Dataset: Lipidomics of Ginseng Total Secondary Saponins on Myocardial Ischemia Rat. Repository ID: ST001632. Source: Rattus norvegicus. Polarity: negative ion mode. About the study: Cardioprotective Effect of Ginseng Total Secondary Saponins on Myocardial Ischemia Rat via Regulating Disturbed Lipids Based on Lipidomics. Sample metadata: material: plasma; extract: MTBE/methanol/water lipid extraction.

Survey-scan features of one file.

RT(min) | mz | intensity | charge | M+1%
10.30 | 580.399 | 5.6e3 | - | -
10.30 | 564.332 | 1.8e3 | - | -
10.32 | 730.408 | 3.9e3 | 1 | 50
10.34 | 613.520 | 6.0e3 | - | -
10.34 | 627.409 | 5.4e3 | - | -
10.34 | 496.974 | 1.3e3 | - | -
10.35 | 742.500 | 5.0e3 | - | -
10.35 | 725.510 | 3.0e3 | - | -
10.35 | 774.434 | 2.2e3 | - | -
10.35 | 610.348 | 1.2e3 | - | -
10.37 | 600.391 | 3.3e3 | - | -
10.37 | 846.625 | 3.2e3 | - | -
10.37 | 521.267 | 2.6e3 | - | -
10.37 | 966.664 | 2.5e3 | - | -
10.39 | 608.431 | 9.7e3 | - | -
10.39 | 477.028 | 2.3e3 | - | -
10.39 | 527.002 | 1.9e3 | - | -
10.39 | 746.347 | 1.8e3 | - | -
10.41 | 494.362 | 7.3e3 | - | -
10.41 | 610.410 | 7.2e3 | 1 | 30
10.41 | 790.429 | 4.3e3 | - | -
10.41 | 828.570 | 1.9e3 | - | -
10.43 | 479.321 | 5.9e3 | - | -
10.43 | 492.347 | 4.9e3 | - | -
10.43 | 525.005 | 1.7e3 | - | -
10.44 | 604.330 | 5.4e3 | - | -
10.44 | 996.672 | 3.7e3 | - | -
10.46 | 799.430 | 1.5e4 | 1 | 46
10.46 | 773.396 | 4.3e3 | 1 | 67
10.50 | 799.406 | 9.6e2 | - | -
10.54 | 744.093 | 2.1e3 | - | -
10.54 | 743.980 | 1.9e3 | - | -
10.55 | 758.441 | 7.4e3 | 1 | 37
10.55 | 745.484 | 6.8e3 | - | -
10.55 | 757.402 | 6.7e3 | - | -
10.55 | 508.283 | 4.6e3 | - | -
10.55 | 744.659 | 4.1e3 | - | -
10.55 | 744.640 | 4.1e3 | 2 | 49
10.55 | 744.674 | 3.6e3 | - | -
10.55 | 744.708 | 3.6e3 | - | -
